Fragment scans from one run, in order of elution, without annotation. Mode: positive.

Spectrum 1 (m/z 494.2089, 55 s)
# +++ (over 50%)
494.2110
# ++ (15 to 50%)
199.1071 231.0795
# + (up to 15%)
120.0802 138.0569 146.0265 166.0885 200.1105 213.1250 287.2073 296.1113 302.1534 334.1286 336.1338 353.1653 422.1913 476.1945 477.1863

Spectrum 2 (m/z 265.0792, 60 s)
# +++ (over 50%)
120.0445
# + (up to 15%)
92.0485 120.0815 150.0556 150.0781 153.0406 234.9532 244.9347

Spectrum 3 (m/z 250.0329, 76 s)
# +++ (over 50%)
137.0453 234.9508
# + (up to 15%)
138.0478 216.9400

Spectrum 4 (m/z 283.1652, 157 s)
# +++ (over 50%)
183.1130 283.1641
# ++ (15 to 50%)
83.0613
# + (up to 15%)
84.0821 107.0486 110.0726 114.0648 116.0718 120.0818 123.0624 129.0990 136.0640 137.1091 153.0555 153.0761 162.0426 165.1001 181.1045 191.0773 207.0830 241.0843 244.0993 263.9124 265.1593 281.0967 281.1520

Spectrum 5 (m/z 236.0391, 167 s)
# +++ (over 50%)
162.0552
# ++ (15 to 50%)
144.0448
# + (up to 15%)
116.0485 117.0581 133.0514 134.0610 136.0771 137.1028 142.0181 146.0605 148.0373 160.0795 163.0605 190.0117 190.0482 190.1211 192.0342 202.0190 206.0119 208.0071 209.0364 210.0449 217.9944 220.0287 224.0019 226.0222 228.0531 233.9854

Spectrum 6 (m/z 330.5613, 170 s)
# +++ (over 50%)
162.0546 282.0293
# ++ (15 to 50%)
238.0388 256.0489 264.0180
# + (up to 15%)
86.0984 134.0611 144.0443 148.0381 163.0587 187.1448 190.0508 192.0341 202.0184 208.0614 210.0444 211.0469 220.0286 221.0315 228.0532 236.0260 246.0079 254.0344 257.0452 283.0312 300.0372

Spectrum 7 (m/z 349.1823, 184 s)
# +++ (over 50%)
349.1833
# ++ (15 to 50%)
208.0750 211.0882
# + (up to 15%)
86.0969 110.0710 120.0837 122.0709 129.1032 130.0641 136.0741 142.9394 146.0612 166.0999 170.0851 187.1113 198.0840 206.1207 244.0873 254.0781 271.0944 283.1120 301.1200 311.0982 329.1075 331.1303 333.1501 347.1225 347.1652

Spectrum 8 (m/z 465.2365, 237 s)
# +++ (over 50%)
84.0816 86.0990 110.0720 156.0760 367.0292 387.0741 463.2801
# ++ (15 to 50%)
116.0695 122.0616 157.1005 244.0955 327.1324 328.1377 343.0251 343.1050 379.1547 403.0459 415.0457 462.2286

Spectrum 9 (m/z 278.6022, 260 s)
# +++ (over 50%)
145.0286 177.0546
# ++ (15 to 50%)
149.0609 234.9517 235.0152 237.0074 240.0788 249.0833 253.0246 254.0119 255.0177
# + (up to 15%)
117.0294 136.0538 161.0617 176.0714 177.0112 178.0594 183.0528 200.9868 217.9859 218.9973 235.9516 235.9999 238.0104 248.1291 250.0392 256.0229 271.0436

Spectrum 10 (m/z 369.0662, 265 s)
# +++ (over 50%)
369.0661
# ++ (15 to 50%)
223.0273 241.0381 327.0529 351.0527 367.2075
# + (up to 15%)
177.1276 205.0170 211.1127 215.0238 215.0601 239.0225 242.0386 247.9360 266.0922 267.1734 277.0996 301.0695 309.0427 314.0505 315.0575 325.0747 326.0795 341.0693 343.0850 345.0635 361.0992 367.2595

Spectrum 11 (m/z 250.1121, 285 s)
# +++ (over 50%)
182.0490
# ++ (15 to 50%)
134.0449 165.0221
# + (up to 15%)
107.0378 135.0498 152.0560 168.0329 176.1057 183.0506 184.0447 189.1111 194.0522 204.1387 250.1111

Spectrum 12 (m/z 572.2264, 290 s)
# +++ (over 50%)
430.2354 528.2028 529.1982
# ++ (15 to 50%)
355.2639 411.2211 412.2245 417.2361 429.2316 447.2390 448.2475 466.2559 510.1931 527.2005 546.2126 547.2097
# + (up to 15%)
394.2141 413.2231 415.2476 431.2391 435.2434 449.2370 465.2513 492.1754 530.1989 531.1935 545.2065 549.2032 572.2280

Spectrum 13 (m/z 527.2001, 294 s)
# +++ (over 50%)
411.2222 429.2328 447.2432 527.1990
# ++ (15 to 50%)
331.0811 355.2625 393.2088 412.2253 413.2668 430.2353 448.2458 465.2518 509.1881
# + (up to 15%)
156.0748 356.2662 394.2157 413.2256 414.2684 415.2420 445.2241 449.2535 466.2534 491.1792 493.2021 510.1917 511.2191 525.2856 525.3515

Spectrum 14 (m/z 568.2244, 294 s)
# +++ (over 50%)
527.1992 545.2092
# ++ (15 to 50%)
411.2213 429.2320 447.2423 465.2528 509.1871 528.2020
# + (up to 15%)
355.2635 393.2108 394.2134 412.2245 430.2342 431.2411 448.2462 466.2543 491.1783 492.1853 510.1931 529.2011 546.2126 547.2096

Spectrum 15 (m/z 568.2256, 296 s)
# +++ (over 50%)
527.1990 545.2102
# ++ (15 to 50%)
411.2211 429.2320 447.2418 465.2510 509.1885 528.2020 546.2133
# + (up to 15%)
355.2642 393.2083 394.2155 412.2266 413.2307 430.2354 448.2446 466.2577 491.1769 492.1834 510.1909 511.1930 529.2043 547.2107 565.3746

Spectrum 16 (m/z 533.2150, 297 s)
# +++ (over 50%)
142.9386
# ++ (15 to 50%)
417.2390 435.2483 483.2651 533.2174
# + (up to 15%)
144.9344 147.1171 159.1184 160.9486 309.1401 355.2643 362.2359 413.2672 414.2755 415.2416 416.2486 418.2482 429.2283 436.2519 447.2386 465.2539 466.2579 484.2665 530.2951 530.3328 531.2017 531.2868 531.3593

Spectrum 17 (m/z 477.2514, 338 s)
# +++ (over 50%)
449.2555
# ++ (15 to 50%)
431.2473 450.2619
# + (up to 15%)
95.0849 123.0477 149.0993 159.1177 175.1499 185.1312 187.1492 287.2038 413.2340 432.2559 465.2536 467.2657 474.3499 475.3043 475.3458

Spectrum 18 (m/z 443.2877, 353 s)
# +++ (over 50%)
443.2875
# + (up to 15%)
95.0861 107.0836 109.1000 119.0853 121.1000 123.0808 133.1019 135.1178 145.1002 147.1163 149.1310 153.0979 159.1169 161.1329 163.1493 173.1317 175.1104 175.1474 187.1478 189.1267 191.1808 201.1615 203.1790 235.1086 369.2799 429.2287 441.3651

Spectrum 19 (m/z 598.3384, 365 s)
# +++ (over 50%)
162.0549 190.0493 208.0597 355.2630
# ++ (15 to 50%)
356.2659 577.3083
# + (up to 15%)
146.0592 163.0579 191.0556 209.0646 245.1555 511.3067 512.3170 513.2900 515.3021 527.2629 529.2763 529.3209 530.3181 531.2969 531.3330 545.2752 547.3327 549.3115 573.2761 575.2930 575.3364 595.3425

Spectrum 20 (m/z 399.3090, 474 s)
# +++ (over 50%)
399.3091
# ++ (15 to 50%)
337.2039
# + (up to 15%)
338.2102

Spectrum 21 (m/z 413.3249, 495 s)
# +++ (over 50%)
413.3230
# + (up to 15%)
109.1006 119.0861 133.1017 147.1201 148.1217 161.1335 175.1459 177.1636 201.1631 203.1806 215.1790 411.3591

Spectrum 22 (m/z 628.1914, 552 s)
# +++ (over 50%)
223.0631 299.0624 355.0690
# ++ (15 to 50%)
225.0424 285.0096 300.0629 356.0698 357.0676 359.0284 371.1027
# + (up to 15%)
149.0446 167.0530 224.0666 266.9994 281.0490 286.0081 287.0017 297.0805 301.0613 303.0189 341.0186 360.0287 361.0290 372.1021 373.0813 429.0901 430.0870 445.1191

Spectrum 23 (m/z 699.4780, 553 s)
# +++ (over 50%)
699.4791
# + (up to 15%)
117.0916 175.1300 233.1744 389.2520 525.3531 563.3810 621.4111

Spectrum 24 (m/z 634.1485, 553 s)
# +++ (over 50%)
634.1511
# ++ (15 to 50%)
356.0723 357.0706 358.0718
# + (up to 15%)
223.0608 224.0632 225.0579 226.0442 226.9509 288.0080 299.0640 301.0608 355.0775 361.0227 373.0976 374.1008 631.4290

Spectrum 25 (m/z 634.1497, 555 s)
# +++ (over 50%)
634.1553
# ++ (15 to 50%)
285.0097 357.0660
# + (up to 15%)
223.0675 226.0636 226.9507 287.0146 301.0604 356.0731 358.0636 359.0623 373.0926

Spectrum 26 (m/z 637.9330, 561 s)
# +++ (over 50%)
87.0445 635.1441
# ++ (15 to 50%)
117.0865 617.3988

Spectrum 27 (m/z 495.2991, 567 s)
# +++ (over 50%)
495.2997
# + (up to 15%)
158.9635

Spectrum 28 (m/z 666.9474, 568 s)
# +++ (over 50%)
87.0458
# ++ (15 to 50%)
145.0879 203.1247

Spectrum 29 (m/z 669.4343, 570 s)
# +++ (over 50%)
669.4297
# + (up to 15%)
87.0441 399.2362 646.4343 646.9227

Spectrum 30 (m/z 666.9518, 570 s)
# +++ (over 50%)
87.0445
# ++ (15 to 50%)
203.1249 646.4207 646.9322 664.4321

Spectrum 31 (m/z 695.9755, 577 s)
# +++ (over 50%)
87.0440
# ++ (15 to 50%)
117.0927 145.0853 203.1263 447.2975

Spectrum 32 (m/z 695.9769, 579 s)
# +++ (over 50%)
87.0446
# ++ (15 to 50%)
175.1278 203.1253 313.2014 447.2934 675.4419 675.9544
# + (up to 15%)
284.8191

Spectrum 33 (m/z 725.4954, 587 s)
# +++ (over 50%)
87.0446 725.4883
# ++ (15 to 50%)
117.0888 145.0833 175.1342 186.1257 438.2861 496.3370 505.3315 679.4700 704.4779
# + (up to 15%)
203.1309 233.1752 389.2470 707.4478

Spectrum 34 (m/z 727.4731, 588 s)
# +++ (over 50%)
727.4743
# ++ (15 to 50%)
87.0449 725.4921 725.8311
# + (up to 15%)
99.0825 117.0926 157.1236 203.1251 409.2672 447.2911 496.3333 621.4085 679.4579 704.4608 704.9763 724.8237 725.1528

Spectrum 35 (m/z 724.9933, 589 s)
# +++ (over 50%)
87.0453
# ++ (15 to 50%)
145.0852 175.1308 203.1307 261.1720 467.3151 679.4590 704.9737
# + (up to 15%)
99.0802 115.0739 117.0882 200.1237 229.1443 438.2890 475.2827 563.3706 621.4094

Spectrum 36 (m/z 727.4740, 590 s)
# +++ (over 50%)
727.4724
# ++ (15 to 50%)
87.0456 725.4954 725.8295
# + (up to 15%)
81.0320 117.0919 203.1270 261.1639 380.2461 409.2673 438.3007 438.7882 447.2931 496.3326 525.3398 563.3834 704.4671 704.9675 724.8129 725.1434 725.2000 725.4113

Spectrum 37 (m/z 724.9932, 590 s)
# +++ (over 50%)
87.0430 117.0898 203.1300
# ++ (15 to 50%)
157.1232 175.1291 233.1765 409.2633 409.7694 438.2888 447.2945 467.3074 467.8112 496.3294 505.3304 621.4173 704.4686

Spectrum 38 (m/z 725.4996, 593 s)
# +++ (over 50%)
725.4973
# ++ (15 to 50%)
87.0459 117.0913
# + (up to 15%)
99.0808 157.1207 175.1335 184.8863 313.2025 351.2266 380.2580 389.2508 409.2713 438.2870 447.2966 496.3283 496.8327 505.3474 554.3793 679.4578

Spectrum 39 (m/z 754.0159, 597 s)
# +++ (over 50%)
87.0449
# ++ (15 to 50%)
145.0876 203.1284
# + (up to 15%)
200.1207 649.4185 733.5008

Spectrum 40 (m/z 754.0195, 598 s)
# +++ (over 50%)
87.0448
# ++ (15 to 50%)
203.1256
# + (up to 15%)
81.0319 261.1723 733.4916

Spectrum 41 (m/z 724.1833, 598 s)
# +++ (over 50%)
87.0454 389.2544 409.7696 447.2928 467.3083 496.3307 505.3344 525.8528 621.4242 679.4617
# ++ (15 to 50%)
99.0814 117.0889 157.1238 186.1258 233.1711 255.1551 331.2143 371.2374 380.2431 409.2631 438.2941 467.8048 496.8282 545.3633 554.3771 563.3738

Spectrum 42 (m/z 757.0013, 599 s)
# +++ (over 50%)
756.9974
# ++ (15 to 50%)
87.0433
# + (up to 15%)
200.1217 203.1272 475.2850 733.4966 734.0030

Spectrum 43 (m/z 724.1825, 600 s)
# +++ (over 50%)
87.0457 99.0809 108.0860 175.1336 186.1242 233.1768 273.1875 380.2456 409.2649 438.2855 438.7936 447.2928 467.3104 496.3290 496.8317 505.3333 563.3767 679.4594
# ++ (15 to 50%)
115.0743 215.1374 313.2001 331.2080 389.2538 409.7680 429.2888 467.8022 525.3550 525.8558

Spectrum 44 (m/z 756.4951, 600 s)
# +++ (over 50%)
756.4955
# ++ (15 to 50%)
87.0443
# + (up to 15%)
200.1194 359.2090

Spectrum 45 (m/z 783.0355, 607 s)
# +++ (over 50%)
87.0447 203.1261
# ++ (15 to 50%)
175.1314 200.1228 261.1709 725.5107 726.1701

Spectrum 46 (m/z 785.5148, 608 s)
# +++ (over 50%)
785.5167
# ++ (15 to 50%)
87.0443
# + (up to 15%)
145.0853 203.1260 261.1685 319.2100 341.1952 417.2505 475.2882 725.8409 726.1677 783.5314 783.8710

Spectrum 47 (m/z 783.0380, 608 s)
# +++ (over 50%)
87.0447
# ++ (15 to 50%)
115.0761 117.0913 175.1328 203.1280 726.1683 763.0156
# + (up to 15%)
258.1605 261.1666 399.2385 533.3271 649.4109 725.4968 725.8328 779.5131 783.0388

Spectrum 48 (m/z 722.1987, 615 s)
# +++ (over 50%)
117.0914 175.1308 389.2570 409.2698 438.2896 447.2964 467.3125 496.3313 505.3323 621.4180 679.4545 719.4989 719.9929
# ++ (15 to 50%)
157.1028 186.1222 233.1746 313.1929 351.2213 380.2431 438.7948 439.2902 467.8134 525.3513 554.8795 563.3774 583.3955 680.4667 720.4919

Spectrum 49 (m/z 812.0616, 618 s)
# +++ (over 50%)
87.0450
# ++ (15 to 50%)
145.0856 203.1273
# + (up to 15%)
175.1326 258.1659 341.1894 791.5361 792.0505 812.0660

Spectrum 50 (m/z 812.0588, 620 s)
# +++ (over 50%)
87.0449
# ++ (15 to 50%)
117.0926 200.1273 203.1263 261.1657
# + (up to 15%)
175.1298

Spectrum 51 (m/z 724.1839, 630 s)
# +++ (over 50%)
117.0923 175.1331 438.2893 447.2895 496.3351 496.8347 505.3304 621.4172 679.4572
# ++ (15 to 50%)
90.9760 216.9226 313.1944 380.2513 389.2532 467.8128 525.3524 554.3796 554.8757 563.3846

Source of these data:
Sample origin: Mus musculus
MS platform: maXis
Preparation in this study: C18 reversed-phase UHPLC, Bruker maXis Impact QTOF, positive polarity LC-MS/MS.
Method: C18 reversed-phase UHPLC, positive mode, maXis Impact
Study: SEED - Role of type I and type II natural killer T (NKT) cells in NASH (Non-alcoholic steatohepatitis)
